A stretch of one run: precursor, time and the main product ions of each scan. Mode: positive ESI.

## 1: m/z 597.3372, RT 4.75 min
84.046: 6, 86.096: 5, 87.060: 5, 98.061: 5, 110.069: 6, 120.085: 6, 126.056: 5, 142.053: 5, 166.043: 5, 167.119: 9, 171.109: 5, 173.095: 5, 183.110: 6, 193.084: 7, 195.110: 11, 210.159: 11, 211.142: 9, 212.139: 6, 217.134: 10, 229.154: 12, 245.141: 8, 263.140: 80, 264.139: 20, 273.132: 6, 314.166: 7, 326.211: 6, 329.677: 5, 335.205: 9, 342.177: 6, 360.191: 100, 361.194: 25, 362.194: 13, 416.258: 5, 459.146: 5, 533.285: 5, 546.327: 6

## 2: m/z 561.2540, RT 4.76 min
116.069: 28, 120.087: 33, 169.138: 25, 175.116: 27, 183.148: 30, 227.077: 25, 227.101: 25, 229.151: 26, 235.143: 21, 245.110: 44, 310.147: 24, 336.141: 28, 381.174: 23, 393.186: 24, 394.191: 64, 394.700: 25, 430.187: 32, 431.194: 28, 441.211: 57, 456.195: 21, 456.683: 21, 475.728: 23, 476.227: 29, 476.736: 33, 477.239: 23, 481.213: 25, 499.227: 23, 512.743: 22, 513.234: 24, 525.261: 100, 525.762: 42, 526.262: 35, 539.250: 21, 547.255: 26, 548.253: 31, 561.258: 59

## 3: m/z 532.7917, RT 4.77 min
111.090: 15, 120.081: 28, 121.082: 8, 131.119: 6, 148.057: 8, 167.118: 9, 181.094: 6, 183.150: 10, 195.113: 22, 208.108: 5, 209.091: 15, 210.161: 21, 211.143: 5, 211.161: 7, 214.139: 5, 217.134: 18, 225.125: 6, 227.100: 12, 229.154: 5, 233.163: 5, 236.138: 5, 245.115: 100, 246.120: 12, 314.184: 9, 335.206: 7, 342.179: 47, 343.183: 11, 355.158: 8, 358.214: 12, 375.231: 6, 427.269: 20, 428.271: 5, 455.264: 28, 456.268: 10, 472.288: 21, 486.269: 11

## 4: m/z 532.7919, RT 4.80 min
101.068: 12, 111.091: 20, 120.079: 50, 126.053: 22, 148.061: 12, 151.121: 9, 167.118: 26, 181.097: 10, 183.148: 15, 195.111: 53, 196.117: 10, 209.092: 16, 210.161: 38, 217.134: 55, 227.103: 19, 229.158: 9, 233.163: 20, 236.144: 9, 242.150: 13, 245.116: 100, 246.115: 28, 261.159: 13, 314.186: 16, 330.217: 11, 342.181: 52, 343.182: 12, 358.212: 27, 375.240: 11, 425.211: 10, 427.267: 40, 428.273: 20, 455.265: 38, 456.271: 13, 472.289: 40, 473.295: 12, 486.268: 15

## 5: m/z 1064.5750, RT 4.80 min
120.080: 7, 148.057: 6, 210.093: 5, 210.158: 9, 229.152: 9, 245.114: 27, 314.184: 13, 335.204: 14, 342.180: 28, 343.185: 8, 355.157: 15, 356.144: 8, 373.173: 16, 427.272: 6, 432.258: 6, 455.263: 26, 456.270: 8, 472.287: 16, 555.326: 7, 556.329: 8, 579.330: 15, 580.330: 6, 583.321: 100, 584.326: 34, 585.330: 7, 692.409: 20, 693.414: 6, 694.394: 5, 694.435: 7, 793.443: 6, 810.387: 6, 820.469: 15, 821.472: 16, 827.425: 41, 828.427: 17, 829.432: 13

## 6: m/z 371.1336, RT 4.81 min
87.099: 14, 95.011: 86, 96.015: 15, 110.076: 15, 118.041: 24, 118.084: 15, 121.983: 16, 131.050: 17, 145.048: 14, 146.035: 29, 148.033: 15, 162.102: 14, 163.060: 15, 175.076: 19, 177.124: 24, 186.101: 20, 189.037: 21, 203.136: 16, 228.968: 19, 230.056: 27, 231.093: 15, 231.124: 29, 231.986: 14, 246.165: 17, 253.942: 14, 257.067: 54, 258.110: 20, 260.994: 15, 270.043: 16, 305.039: 21, 314.110: 16, 325.135: 23, 327.993: 15, 355.951: 15, 369.300: 35, 371.134: 100

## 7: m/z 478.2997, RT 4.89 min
83.085: 29, 85.085: 30, 91.053: 26, 98.095: 31, 106.870: 27, 109.075: 100, 111.011: 28, 117.078: 29, 118.089: 26, 136.076: 43, 139.096: 34, 145.023: 25, 158.081: 30, 167.154: 85, 170.058: 26, 183.149: 28, 190.922: 26, 195.150: 39, 199.074: 42, 201.141: 32, 205.101: 25, 220.954: 27, 222.160: 59, 223.145: 33, 224.142: 34, 229.154: 79, 245.120: 27, 250.891: 27, 287.310: 28, 318.069: 30, 320.197: 25, 360.170: 35, 368.136: 26, 405.936: 28, 446.041: 27, 470.274: 26

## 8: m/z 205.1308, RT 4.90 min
65.981: 6, 77.039: 6, 78.926: 5, 79.053: 4, 80.051: 7, 84.077: 5, 84.956: 5, 102.025: 4, 103.054: 33, 104.055: 7, 105.069: 100, 106.072: 25, 110.071: 5, 115.052: 5, 118.065: 4, 120.953: 6, 122.073: 4, 122.099: 5, 123.092: 5, 126.047: 6, 127.013: 5, 134.971: 4, 137.984: 5, 138.962: 5, 140.023: 5, 143.072: 5, 144.079: 5, 153.055: 7, 157.017: 5, 159.087: 4, 176.053: 6, 184.090: 4, 189.040: 4, 192.097: 4, 196.048: 4, 199.866: 5

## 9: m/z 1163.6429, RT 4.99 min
183.122: 7, 227.105: 9, 229.118: 10, 247.129: 7, 314.184: 16, 315.183: 9, 335.205: 26, 342.183: 23, 344.182: 59, 345.183: 11, 428.263: 11, 432.258: 11, 454.233: 8, 455.265: 39, 456.268: 11, 472.239: 25, 472.290: 20, 473.296: 10, 551.336: 12, 555.333: 7, 556.323: 9, 579.333: 18, 580.325: 10, 583.322: 100, 584.324: 37, 585.328: 14, 692.413: 24, 693.419: 14, 793.451: 7, 820.471: 28, 821.469: 17, 926.491: 26, 927.496: 30, 928.508: 12, 1136.635: 7, 1163.648: 10

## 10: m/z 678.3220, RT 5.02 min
116.068: 18, 117.089: 8, 126.132: 7, 177.820: 7, 183.149: 45, 184.152: 9, 204.996: 7, 211.143: 50, 229.156: 12, 240.042: 10, 245.125: 6, 249.150: 6, 256.139: 6, 258.051: 9, 303.104: 7, 325.129: 100, 326.131: 22, 326.199: 7, 327.142: 13, 335.167: 6, 344.187: 8, 353.125: 41, 354.132: 15, 355.976: 6, 356.145: 7, 380.434: 7, 386.174: 7, 411.192: 7, 412.665: 6, 448.013: 6, 450.185: 9, 482.728: 7, 483.269: 6, 494.538: 7, 571.201: 8, 648.820: 6

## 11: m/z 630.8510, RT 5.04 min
84.045: 19, 89.059: 19, 109.075: 38, 120.080: 44, 169.130: 21, 171.143: 24, 195.116: 28, 208.144: 94, 209.089: 24, 209.126: 31, 217.136: 41, 218.138: 29, 236.137: 69, 242.143: 19, 245.115: 86, 246.114: 35, 261.167: 24, 266.097: 20, 274.129: 22, 301.135: 24, 308.194: 24, 335.205: 100, 336.213: 20, 339.215: 21, 342.181: 68, 391.049: 18, 417.167: 20, 434.283: 30, 455.259: 33, 472.292: 32, 486.271: 28, 538.305: 18, 583.320: 90, 584.317: 23, 611.327: 18, 622.019: 19

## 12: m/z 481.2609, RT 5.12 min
103.062: 5, 106.064: 6, 110.070: 5, 120.080: 10, 132.102: 6, 137.140: 5, 146.054: 8, 151.106: 5, 155.093: 5, 173.088: 5, 182.020: 6, 184.058: 6, 188.070: 15, 211.146: 5, 254.096: 5, 259.112: 7, 277.180: 8, 293.131: 8, 296.164: 5, 301.125: 5, 318.086: 5, 322.041: 9, 324.657: 5, 328.145: 5, 328.195: 6, 328.901: 5, 336.683: 7, 351.829: 7, 373.226: 5, 374.425: 5, 396.021: 6, 400.218: 6, 404.856: 6, 406.181: 6, 436.671: 6, 481.261: 100

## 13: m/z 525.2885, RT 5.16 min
86.094: 7, 110.069: 6, 120.084: 6, 121.084: 11, 128.965: 6, 129.101: 10, 130.064: 6, 136.058: 6, 142.082: 6, 158.999: 6, 169.134: 6, 171.044: 6, 172.098: 6, 188.147: 6, 239.214: 6, 243.094: 6, 262.035: 6, 272.929: 6, 306.168: 8, 309.149: 7, 311.165: 6, 320.167: 6, 343.708: 7, 361.167: 6, 363.892: 7, 378.165: 6, 384.150: 7, 402.679: 6, 436.168: 6, 437.182: 7, 441.118: 6, 469.129: 6, 482.217: 6, 486.263: 7, 508.082: 8, 525.287: 100

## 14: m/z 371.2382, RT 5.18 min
97.068: 7, 112.084: 7, 130.091: 6, 136.074: 7, 153.099: 12, 167.060: 9, 187.036: 8, 187.959: 7, 191.145: 7, 232.977: 9, 247.932: 14, 265.107: 12, 266.939: 7, 267.937: 11, 273.130: 7, 289.247: 7, 329.193: 21, 332.211: 6, 349.878: 7, 351.960: 13, 353.953: 10, 355.956: 11, 371.239: 100

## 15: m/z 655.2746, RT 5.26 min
136.078: 2, 151.118: 2, 151.148: 2, 172.099: 3, 192.138: 2, 198.088: 2, 201.085: 2, 213.156: 2, 215.169: 2, 245.128: 2, 307.177: 2, 313.713: 2, 321.151: 2, 329.168: 2, 330.168: 2, 342.183: 2, 396.203: 2, 405.220: 2, 414.965: 2, 427.272: 2, 442.137: 2, 465.785: 2, 471.651: 2, 559.785: 2, 567.316: 2, 579.631: 2, 581.178: 2, 582.247: 2, 588.282: 2, 594.964: 2, 596.259: 5, 615.334: 2, 637.297: 2, 644.942: 2, 653.334: 2, 655.275: 100

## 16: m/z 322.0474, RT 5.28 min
152.998: 4, 153.982: 7, 156.000: 3, 167.013: 7, 170.925: 3, 183.011: 4, 185.021: 5, 186.008: 8, 197.973: 6, 198.963: 4, 200.978: 3, 201.020: 11, 215.032: 15, 215.983: 8, 216.021: 4, 218.000: 5, 220.011: 3, 227.985: 13, 230.001: 9, 230.984: 5, 231.026: 4, 233.043: 11, 240.833: 3, 245.995: 35, 248.011: 26, 260.011: 71, 261.001: 9, 261.992: 4, 278.021: 90, 279.026: 6, 290.020: 89, 291.020: 7, 303.144: 5, 308.032: 100, 309.036: 5, 322.047: 46

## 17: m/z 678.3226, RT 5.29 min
54.965: 3, 111.081: 3, 116.070: 16, 153.070: 3, 165.107: 3, 183.149: 78, 184.152: 7, 203.939: 3, 211.144: 49, 212.146: 13, 229.151: 10, 240.037: 13, 241.049: 5, 244.169: 3, 245.110: 4, 257.063: 5, 258.052: 16, 259.055: 3, 269.065: 5, 282.712: 3, 313.107: 4, 323.076: 3, 325.129: 100, 326.133: 27, 326.206: 25, 327.130: 4, 327.215: 7, 353.122: 61, 353.191: 5, 354.129: 9, 355.139: 5, 359.235: 5, 450.178: 15, 544.595: 3, 557.535: 3, 563.260: 4

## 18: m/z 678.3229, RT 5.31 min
113.069: 7, 116.070: 20, 120.043: 3, 120.081: 4, 167.082: 4, 183.149: 82, 184.153: 13, 199.128: 4, 199.860: 4, 211.143: 66, 212.148: 11, 213.150: 4, 229.118: 4, 229.156: 10, 240.041: 18, 249.125: 3, 257.067: 5, 258.051: 32, 259.049: 4, 269.162: 4, 325.129: 100, 325.178: 5, 326.135: 19, 326.206: 28, 327.128: 6, 327.213: 7, 328.222: 4, 353.123: 63, 354.128: 15, 357.087: 4, 365.220: 5, 390.086: 4, 432.084: 4, 441.256: 4, 450.176: 18, 564.263: 5

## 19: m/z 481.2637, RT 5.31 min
110.071: 8, 121.148: 7, 123.083: 7, 129.103: 6, 133.056: 6, 138.087: 8, 144.994: 7, 147.113: 6, 172.096: 11, 173.078: 6, 178.999: 7, 181.063: 8, 184.992: 7, 188.080: 11, 197.021: 7, 200.178: 6, 207.118: 7, 213.083: 8, 229.164: 6, 239.115: 9, 266.144: 8, 297.226: 6, 309.103: 6, 314.206: 6, 318.019: 7, 323.130: 7, 325.184: 9, 346.877: 6, 350.406: 6, 364.059: 7, 387.198: 6, 387.891: 6, 414.233: 6, 441.289: 10, 456.195: 6, 481.259: 100

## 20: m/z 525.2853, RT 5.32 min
101.058: 12, 102.064: 15, 110.075: 11, 113.057: 12, 152.097: 12, 154.099: 11, 159.117: 12, 168.958: 11, 172.093: 18, 184.979: 13, 205.056: 11, 205.158: 11, 229.151: 14, 234.850: 11, 251.106: 11, 267.144: 13, 279.173: 11, 297.185: 12, 311.165: 11, 314.146: 18, 323.212: 11, 324.103: 11, 335.145: 11, 358.050: 11, 371.688: 13, 373.163: 11, 400.683: 11, 413.497: 11, 428.658: 12, 428.933: 11, 434.977: 11, 438.729: 12, 455.160: 11, 470.421: 11, 472.216: 15, 525.285: 100

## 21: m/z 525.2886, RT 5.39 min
83.060: 9, 84.079: 11, 87.045: 9, 99.044: 10, 101.072: 8, 101.949: 9, 120.086: 8, 146.983: 8, 153.067: 15, 158.088: 7, 160.031: 8, 167.108: 10, 169.005: 9, 171.096: 8, 172.099: 8, 190.988: 8, 213.060: 8, 217.128: 7, 223.125: 8, 241.056: 8, 253.084: 8, 254.116: 9, 289.937: 9, 299.041: 7, 301.133: 8, 305.066: 9, 309.135: 9, 328.970: 8, 375.162: 9, 386.034: 8, 441.523: 9, 461.159: 10, 509.242: 8, 522.230: 8, 523.272: 9, 525.289: 100

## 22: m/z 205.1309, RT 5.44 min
77.037: 16, 91.059: 13, 97.973: 10, 98.041: 13, 100.916: 12, 101.057: 19, 101.947: 8, 103.051: 18, 105.069: 100, 106.072: 22, 110.976: 8, 113.963: 9, 115.054: 11, 119.078: 8, 121.060: 9, 123.101: 12, 129.076: 11, 131.084: 10, 132.058: 10, 136.088: 9, 143.072: 10, 145.021: 9, 147.060: 11, 149.056: 13, 158.926: 8, 159.092: 11, 163.075: 8, 172.042: 11, 174.008: 10, 180.081: 17, 181.047: 11, 183.078: 9, 184.933: 9, 185.047: 11, 185.079: 11, 188.093: 8

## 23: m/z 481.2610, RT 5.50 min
109.105: 7, 119.067: 7, 120.089: 7, 126.058: 7, 136.074: 6, 148.082: 6, 149.145: 6, 154.094: 6, 161.046: 6, 161.094: 7, 165.070: 8, 166.138: 8, 174.105: 8, 175.082: 7, 177.998: 7, 183.037: 6, 211.144: 6, 223.088: 7, 235.147: 7, 283.120: 10, 291.064: 6, 296.137: 6, 298.973: 7, 305.949: 7, 307.122: 6, 315.147: 6, 328.001: 8, 341.133: 8, 341.243: 6, 345.239: 6, 351.147: 6, 360.684: 6, 361.670: 7, 368.186: 6, 369.954: 7, 481.258: 100

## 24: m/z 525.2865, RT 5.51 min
126.972: 13, 133.067: 10, 161.094: 8, 172.098: 12, 176.070: 8, 188.144: 8, 203.077: 8, 210.128: 12, 213.092: 8, 232.128: 8, 235.115: 15, 239.118: 9, 247.149: 9, 249.081: 8, 262.022: 8, 270.893: 8, 280.145: 8, 286.014: 8, 286.101: 8, 286.182: 11, 291.126: 9, 299.053: 8, 309.152: 9, 333.130: 12, 334.676: 10, 335.710: 9, 344.017: 9, 347.177: 9, 376.193: 9, 384.169: 9, 387.993: 9, 389.111: 9, 400.154: 8, 439.200: 8, 454.859: 9, 525.285: 100

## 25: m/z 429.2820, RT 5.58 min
95.082: 5, 131.855: 4, 135.003: 4, 141.072: 4, 143.086: 4, 150.072: 5, 151.153: 5, 154.072: 5, 154.940: 4, 160.061: 4, 170.001: 5, 177.113: 4, 179.084: 4, 186.094: 5, 201.124: 4, 213.043: 5, 219.070: 5, 220.066: 5, 229.013: 4, 257.212: 4, 260.108: 4, 266.855: 5, 278.035: 5, 283.244: 5, 289.095: 7, 294.122: 5, 301.004: 5, 313.198: 6, 317.164: 4, 320.086: 4, 322.134: 5, 331.150: 4, 365.057: 5, 387.236: 14, 388.234: 6, 429.281: 100

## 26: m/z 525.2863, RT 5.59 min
107.084: 7, 125.074: 7, 144.063: 7, 147.046: 7, 158.078: 7, 160.089: 7, 172.095: 7, 173.107: 7, 208.084: 7, 238.876: 7, 245.069: 7, 269.100: 7, 271.096: 7, 275.078: 7, 276.937: 7, 277.175: 7, 283.120: 7, 291.005: 7, 291.191: 7, 296.099: 7, 297.163: 7, 309.220: 7, 314.202: 7, 320.146: 7, 321.114: 7, 332.096: 7, 334.088: 8, 339.139: 8, 340.142: 7, 362.161: 7, 365.175: 12, 398.982: 7, 421.017: 7, 491.238: 8, 491.723: 8, 525.288: 100

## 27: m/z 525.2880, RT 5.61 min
96.046: 6, 97.101: 6, 101.074: 7, 110.069: 5, 133.088: 7, 134.966: 6, 149.078: 6, 152.066: 6, 211.141: 6, 240.137: 5, 246.125: 5, 255.007: 10, 277.142: 6, 287.121: 6, 289.105: 6, 293.147: 8, 306.092: 5, 307.153: 6, 313.203: 9, 315.066: 7, 325.095: 6, 328.671: 6, 339.282: 5, 341.229: 7, 353.110: 6, 360.107: 6, 364.666: 6, 370.195: 6, 373.001: 6, 403.242: 6, 404.237: 6, 411.176: 5, 470.948: 6, 475.072: 6, 496.349: 9, 525.288: 100

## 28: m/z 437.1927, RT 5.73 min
50.037: 5, 102.066: 6, 114.084: 5, 119.104: 5, 124.073: 5, 129.100: 5, 158.081: 5, 161.983: 5, 171.036: 5, 175.008: 5, 192.067: 6, 212.085: 5, 213.127: 5, 214.927: 6, 217.019: 5, 226.120: 5, 226.948: 5, 231.112: 5, 234.150: 6, 258.153: 5, 261.948: 5, 264.768: 5, 292.944: 5, 295.160: 5, 295.195: 5, 303.124: 5, 322.164: 8, 336.202: 5, 343.034: 5, 345.028: 5, 372.156: 5, 378.432: 5, 413.966: 5, 414.735: 5, 435.228: 5, 437.193: 100

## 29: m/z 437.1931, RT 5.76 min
70.954: 26, 101.056: 28, 128.075: 35, 133.028: 31, 140.047: 26, 149.119: 28, 152.974: 30, 170.992: 26, 172.095: 32, 198.027: 27, 210.820: 27, 218.033: 27, 223.016: 25, 232.098: 29, 235.060: 24, 238.882: 25, 247.136: 26, 259.042: 27, 271.856: 28, 272.040: 26, 283.154: 30, 285.047: 24, 286.143: 26, 288.994: 25, 289.147: 28, 318.051: 27, 319.041: 30, 322.164: 32, 323.183: 28, 326.205: 27, 344.084: 27, 353.229: 27, 364.871: 24, 373.341: 27, 417.171: 27, 437.194: 100

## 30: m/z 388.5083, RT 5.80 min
84.960: 16, 89.906: 14, 91.053: 15, 97.064: 18, 97.990: 17, 98.969: 15, 105.035: 14, 130.046: 14, 140.996: 17, 149.026: 42, 157.082: 14, 165.087: 15, 167.044: 14, 169.057: 14, 175.013: 20, 179.020: 15, 181.066: 16, 185.109: 14, 186.097: 17, 205.061: 100, 206.066: 24, 207.136: 15, 210.013: 14, 216.998: 15, 219.818: 15, 221.045: 25, 223.069: 17, 239.049: 15, 247.928: 15, 281.122: 14, 282.839: 14, 287.913: 14, 309.124: 19, 331.132: 14, 341.169: 14, 362.369: 16

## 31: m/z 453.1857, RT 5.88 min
129.102: 12, 137.003: 11, 149.128: 11, 158.079: 27, 162.099: 11, 162.168: 10, 169.962: 11, 174.120: 11, 177.057: 11, 197.130: 11, 209.093: 11, 209.161: 11, 217.083: 10, 222.135: 16, 229.070: 14, 232.079: 10, 237.121: 10, 239.164: 11, 249.108: 26, 251.099: 11, 255.064: 12, 261.125: 10, 274.879: 12, 278.895: 11, 295.135: 11, 334.905: 11, 337.090: 11, 342.235: 10, 359.236: 13, 378.246: 10, 408.050: 10, 409.267: 11, 435.234: 15, 437.190: 12, 451.210: 25, 453.185: 100

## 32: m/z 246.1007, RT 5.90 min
53.955: 10, 83.952: 8, 105.035: 10, 106.062: 9, 110.975: 100, 111.976: 11, 128.987: 42, 130.069: 9, 135.041: 9, 144.085: 15, 146.085: 10, 146.996: 21, 147.062: 11, 150.133: 10, 152.991: 8, 154.070: 9, 157.067: 13, 160.992: 9, 166.041: 9, 166.079: 9, 173.049: 9, 175.148: 11, 181.077: 13, 183.010: 8, 184.071: 9, 187.943: 8, 190.996: 9, 195.868: 11, 204.999: 11, 205.982: 10, 211.019: 11, 217.068: 9, 226.083: 8, 227.017: 10, 235.127: 10, 236.977: 8

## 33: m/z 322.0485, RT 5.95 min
84.960: 4, 153.979: 14, 166.992: 4, 167.014: 16, 183.008: 4, 186.008: 12, 197.025: 4, 197.974: 6, 200.037: 4, 201.017: 11, 212.033: 4, 213.016: 5, 215.031: 20, 215.068: 6, 215.982: 9, 216.016: 5, 227.983: 20, 230.001: 23, 230.982: 13, 231.025: 8, 233.051: 5, 241.117: 4, 245.995: 33, 246.998: 7, 248.012: 17, 249.015: 4, 260.011: 96, 260.997: 5, 278.021: 100, 279.024: 9, 290.020: 74, 291.020: 4, 308.031: 94, 309.034: 7, 310.032: 4, 322.046: 47

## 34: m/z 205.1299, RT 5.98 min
97.011: 20, 97.967: 7, 101.060: 14, 105.035: 9, 105.068: 100, 105.935: 17, 106.075: 17, 109.097: 10, 110.980: 9, 116.061: 10, 117.067: 10, 117.983: 16, 119.082: 12, 120.089: 14, 128.003: 10, 128.050: 13, 130.066: 9, 130.082: 7, 143.074: 11, 146.059: 11, 147.065: 8, 153.089: 13, 159.094: 9, 178.925: 6, 179.089: 9, 181.931: 8, 182.921: 11, 183.043: 11, 185.038: 11, 192.988: 7, 193.040: 13, 197.007: 10, 199.119: 11, 201.863: 7

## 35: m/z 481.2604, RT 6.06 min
62.028: 7, 71.966: 6, 87.045: 6, 123.037: 6, 129.102: 7, 139.072: 7, 147.000: 7, 167.015: 6, 172.097: 15, 173.099: 6, 177.129: 8, 179.012: 7, 179.958: 6, 182.900: 6, 188.147: 8, 195.050: 8, 203.102: 8, 210.024: 7, 217.121: 6, 223.027: 6, 229.115: 7, 236.109: 8, 247.055: 6, 249.114: 8, 253.144: 11, 281.037: 6, 300.035: 7, 307.777: 7, 311.074: 6, 334.832: 8, 336.158: 6, 363.850: 7, 377.064: 8, 413.460: 7, 457.202: 6, 481.262: 100

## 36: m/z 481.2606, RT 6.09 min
86.974: 8, 97.882: 7, 98.000: 7, 128.003: 6, 136.994: 7, 147.116: 7, 172.094: 12, 189.029: 9, 203.105: 10, 207.025: 7, 228.839: 8, 229.130: 6, 254.096: 9, 255.109: 7, 264.975: 7, 274.020: 8, 278.182: 8, 286.138: 6, 298.062: 9, 299.149: 10, 304.962: 7, 306.105: 6, 310.237: 7, 319.353: 7, 333.775: 7, 341.242: 7, 345.146: 7, 347.054: 9, 365.011: 6, 383.063: 7, 384.980: 9, 393.186: 8, 408.443: 6, 436.230: 7, 478.279: 7, 481.262: 100

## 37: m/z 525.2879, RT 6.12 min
97.060: 7, 120.080: 8, 140.016: 7, 168.119: 7, 170.133: 9, 171.055: 10, 171.987: 7, 183.149: 9, 195.059: 6, 197.133: 7, 206.936: 8, 212.054: 6, 217.013: 6, 240.083: 7, 254.062: 7, 270.194: 7, 275.077: 7, 280.095: 7, 295.135: 10, 296.920: 7, 301.049: 7, 313.205: 7, 323.062: 9, 327.072: 7, 340.973: 8, 365.266: 7, 371.148: 8, 387.234: 8, 399.208: 7, 433.797: 7, 447.172: 10, 447.222: 7, 451.672: 8, 485.273: 7, 493.332: 7, 525.286: 100

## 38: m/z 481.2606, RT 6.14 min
86.098: 7, 92.985: 7, 119.958: 5, 145.097: 5, 150.099: 5, 167.077: 5, 172.097: 12, 173.102: 5, 174.977: 6, 182.871: 6, 187.009: 6, 191.032: 6, 212.947: 5, 215.038: 5, 225.218: 5, 230.991: 5, 232.974: 5, 233.056: 5, 253.087: 5, 254.098: 10, 256.950: 5, 281.174: 6, 340.149: 5, 351.121: 6, 358.144: 5, 362.176: 5, 392.832: 5, 396.825: 5, 410.201: 5, 416.197: 6, 418.024: 5, 440.062: 5, 442.225: 5, 455.240: 6, 461.419: 5, 481.259: 100

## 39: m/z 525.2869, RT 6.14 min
98.979: 8, 116.069: 7, 130.067: 8, 169.030: 7, 170.040: 7, 172.098: 12, 184.093: 7, 187.110: 8, 217.103: 9, 227.053: 7, 230.121: 8, 255.023: 11, 265.133: 7, 277.165: 7, 279.197: 8, 288.139: 8, 305.247: 8, 310.107: 7, 317.073: 7, 319.044: 7, 329.742: 7, 343.203: 7, 362.986: 7, 364.097: 8, 364.943: 7, 374.744: 8, 394.018: 8, 407.893: 8, 421.155: 7, 442.396: 7, 457.091: 7, 459.134: 9, 463.279: 7, 468.233: 7, 495.202: 7, 525.286: 100

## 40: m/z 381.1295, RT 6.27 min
81.068: 12, 92.985: 13, 117.936: 14, 147.029: 14, 152.986: 15, 153.067: 13, 163.983: 14, 166.120: 14, 169.077: 14, 171.123: 13, 171.979: 21, 177.048: 21, 186.955: 13, 209.085: 23, 221.076: 12, 221.108: 13, 222.076: 14, 223.010: 15, 245.134: 13, 247.928: 13, 271.103: 16, 277.980: 14, 295.201: 12, 297.987: 14, 298.149: 14, 311.123: 14, 313.209: 13, 315.206: 14, 328.815: 12, 329.951: 13, 331.214: 13, 337.084: 13, 364.829: 16, 367.858: 17, 379.250: 13, 381.131: 100

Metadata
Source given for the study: environmental samples
Acquired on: maXis
Preparation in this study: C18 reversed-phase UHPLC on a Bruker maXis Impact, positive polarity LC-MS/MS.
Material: bacterial isolate
Setting: cave
Title: Cave Bacteria Metabolic Profiling
Keywords: Cave Bacteria
Repository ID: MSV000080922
